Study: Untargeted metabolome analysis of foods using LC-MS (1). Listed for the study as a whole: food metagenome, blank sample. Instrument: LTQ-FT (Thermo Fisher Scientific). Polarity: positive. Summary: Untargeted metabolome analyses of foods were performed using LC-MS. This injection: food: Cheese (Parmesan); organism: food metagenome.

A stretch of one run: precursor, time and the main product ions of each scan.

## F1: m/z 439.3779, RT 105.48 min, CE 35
#Mass|Height (%)
136.9047|12
155.1672|12
183.8394|11
220.8743|6
257.1894|16
267.2701|8
327.0429|18
369.1666|10
392.9448|22
395.7797|29
398.1778|100
402.4247|14
409.1122|8
411.0750|11
412.1370|11
421.2104|51
422.2923|12
425.0885|92

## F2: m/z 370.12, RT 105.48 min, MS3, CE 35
#Mass|Height (%)
296.1467|4
310.2184|43
312.1992|100
354.9620|16

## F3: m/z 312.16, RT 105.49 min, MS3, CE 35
#Mass|Height (%)
170.1055|16
181.8968|18
183.5289|9
196.1724|36
198.2360|9
210.1561|35
214.0457|26
225.9980|60
239.6095|44
240.3314|38
242.0214|45
247.1660|8
252.3196|15
254.1418|45
256.0458|8
268.2274|57
282.4649|25
296.2374|100

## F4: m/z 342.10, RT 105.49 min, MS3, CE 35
#Mass|Height (%)
226.1327|12
238.1903|10
240.1049|24
254.2253|42
268.1977|100
283.8312|63
300.9975|16
308.1957|16
310.2140|83
324.0229|47

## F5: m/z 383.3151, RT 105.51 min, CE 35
#Mass|Height (%)
111.1365|5
136.8805|8
189.0397|5
210.9778|9
221.0443|12
239.1830|100
253.9856|7
265.1224|6
284.2112|11
324.2323|10
325.2011|5
337.0805|7
342.0844|84
342.9203|9
359.8925|9
362.2679|11
364.7897|6
371.8886|19

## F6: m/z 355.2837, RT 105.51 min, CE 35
#Mass|Height (%)
108.9836|12
126.9855|5
137.0150|24
183.1006|5
211.0984|100
238.8181|7
267.0198|4
294.0511|6
309.2215|7
311.1523|12
313.8843|30
320.0706|6
324.9418|4
326.9306|13
328.1340|4
328.7769|4
331.8278|7
336.8314|6

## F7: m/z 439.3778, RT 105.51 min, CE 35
#Mass|Height (%)
178.9420|16
211.1986|19
221.1164|20
238.9963|38
310.2327|24
323.2300|30
365.1305|30
366.9283|33
398.1765|100
403.1619|34
404.8403|19
406.4466|45
415.8559|61
418.1310|29
421.4233|41
424.8986|50
425.8802|18
433.8814|24

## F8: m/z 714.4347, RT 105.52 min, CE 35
#Mass|Height (%)
261.8310|12
299.2564|27
430.2523|18
458.2625|19
467.4651|53
472.3420|11
500.1704|100
514.3693|68
567.2875|11
584.2874|55
623.7804|32
625.2563|13
626.3163|15
639.7394|55
661.1488|14
688.5045|21
694.1852|26
702.1945|23

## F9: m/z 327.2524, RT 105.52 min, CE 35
#Mass|Height (%)
94.9167|13
108.8908|12
127.0044|5
154.8438|19
182.9748|100
211.2165|8
214.8282|8
256.9590|7
260.9019|8
271.3218|8
281.1907|7
285.9095|18
298.9424|7
299.8021|6
304.8002|13
308.9867|10
317.0035|5
318.2064|7

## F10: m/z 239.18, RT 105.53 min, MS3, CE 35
#Mass|Height (%)
157.1026|100

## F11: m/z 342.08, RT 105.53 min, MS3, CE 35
#Mass|Height (%)
183.9522|26
240.1525|33
254.1078|100
267.9468|28
282.2168|27
284.2744|27
298.9274|16
310.2809|25
323.9200|56

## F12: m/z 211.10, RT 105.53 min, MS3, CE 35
#Mass|Height (%)
123.1761|100

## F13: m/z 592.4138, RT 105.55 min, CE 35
#Mass|Height (%)
238.0274|5
251.9945|5
266.1322|4
278.1438|3
308.2440|3
334.2484|22
336.2166|100
493.3784|4
503.1939|4
541.9451|4
556.0372|5
571.7284|3
574.9452|4

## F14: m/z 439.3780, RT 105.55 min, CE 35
#Mass|Height (%)
154.9536|8
165.1537|8
239.0619|15
266.9678|4
310.1794|4
337.2312|8
340.3062|4
349.2734|4
366.7068|4
386.9367|4
396.0518|10
398.1295|100
402.9778|7
409.3136|8
421.4360|4
430.6597|21

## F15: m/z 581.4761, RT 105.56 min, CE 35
#Mass|Height (%)
265.8156|11
299.2961|86
300.1896|45
327.2356|23
355.2162|20
381.4669|14
409.3581|60
410.4024|73
411.3882|11
437.3363|12
438.4583|27
465.5088|22
491.9872|16
493.4827|100
507.9095|31
560.2318|10
562.3224|16
568.5063|16

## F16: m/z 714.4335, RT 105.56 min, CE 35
#Mass|Height (%)
262.2234|22
299.2408|14
346.4173|23
353.9576|43
457.8489|18
467.1299|12
467.7703|44
472.1558|15
486.4158|95
499.9309|76
514.3571|100
542.3066|27
622.6135|25
623.7148|56
624.8988|12
626.4081|19
639.8146|13
705.8813|59

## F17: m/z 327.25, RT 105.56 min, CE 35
#Mass|Height (%)
95.0016|9
98.9584|8
109.1127|7
122.9715|6
154.9383|35
164.8807|7
183.0719|100
211.0648|5
228.1690|6
233.1546|6
242.9963|14
271.1401|4
285.9049|9
286.9332|10
299.9902|3

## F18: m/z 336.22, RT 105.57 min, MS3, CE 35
#Mass|Height (%)
85.8274|28
156.0708|25
197.7554|92
210.0205|64
212.2106|65
213.0780|17
226.1314|64
238.1813|24
240.1338|26
249.8283|20
252.0630|100
253.9607|38
266.1039|10
286.2409|23
293.1576|48
294.3912|33
330.1157|27

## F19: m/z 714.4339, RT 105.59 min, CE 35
#Mass|Height (%)
262.1789|24
299.2377|22
327.3128|12
341.0798|11
428.0619|14
430.3139|18
467.5055|88
472.0491|18
486.3196|32
500.2710|49
514.2155|100
570.7225|15
623.6527|69
624.8757|12
639.7452|34
640.8840|13
685.8748|21
696.8216|13

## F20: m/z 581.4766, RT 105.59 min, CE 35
#Mass|Height (%)
299.1244|63
300.2638|38
327.1215|8
328.3611|11
354.2771|12
409.2787|52
410.3535|71
411.2885|10
437.7645|13
465.2683|15
466.6772|7
493.5553|59
494.4973|100
507.6759|19
528.6111|9
535.9188|11
568.4585|8
570.4435|10

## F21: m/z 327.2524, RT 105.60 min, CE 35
#Mass|Height (%)
94.9926|6
98.8522|4
108.9732|23
154.9070|25
164.9442|3
183.0520|100
210.8674|3
232.8868|5
242.9132|8
253.0651|4
286.0157|9
298.8798|4
308.8485|5
317.9940|6

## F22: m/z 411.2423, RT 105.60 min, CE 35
#Mass|Height (%)
239.1505|4
311.8734|9
313.0901|28
349.9241|7
353.0452|17
353.8792|13
366.2529|5
371.1953|100
371.8949|8
387.6819|4
388.8615|20
393.4125|4
394.2177|23

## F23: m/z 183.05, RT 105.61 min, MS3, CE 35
#Mass|Height (%)
108.9684|100

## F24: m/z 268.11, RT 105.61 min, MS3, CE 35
#Mass|Height (%)
212.1122|100
252.2059|6

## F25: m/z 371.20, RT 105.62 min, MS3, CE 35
#Mass|Height (%)
170.7001|10
311.1324|41
312.0455|23
313.1046|100
354.1911|5
355.9794|48

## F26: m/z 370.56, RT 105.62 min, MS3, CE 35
#Mass|Height (%)
196.2005|6
253.6039|17
275.9514|10
311.9201|100
322.8233|15
338.7116|16
340.0080|20

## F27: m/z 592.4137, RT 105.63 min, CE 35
#Mass|Height (%)
238.1815|7
252.1488|5
335.4095|8
336.2911|100
533.5767|4
546.8084|3
579.1164|4
583.3204|5

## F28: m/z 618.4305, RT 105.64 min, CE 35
#Mass|Height (%)
250.0812|4
251.9373|4
280.0573|7
286.2907|3
332.3174|4
334.3080|8
336.2505|100
337.2269|4
591.5552|6
600.7617|4

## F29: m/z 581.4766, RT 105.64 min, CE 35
#Mass|Height (%)
299.1494|100
300.3015|24
325.0824|7
353.3599|8
355.3177|20
381.3004|11
409.3718|75
410.2530|19
411.2246|9
437.3735|23
438.3334|9
466.5088|9
493.4531|82
494.4257|100
523.9567|8
529.2252|10
545.9114|11
564.7141|11

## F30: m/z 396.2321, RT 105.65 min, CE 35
#Mass|Height (%)
225.7515|5
294.3626|3
336.1783|100
337.3460|26
338.2592|66
354.8435|4
355.8334|7
373.8043|4
377.8994|3
380.9927|5
382.3202|4
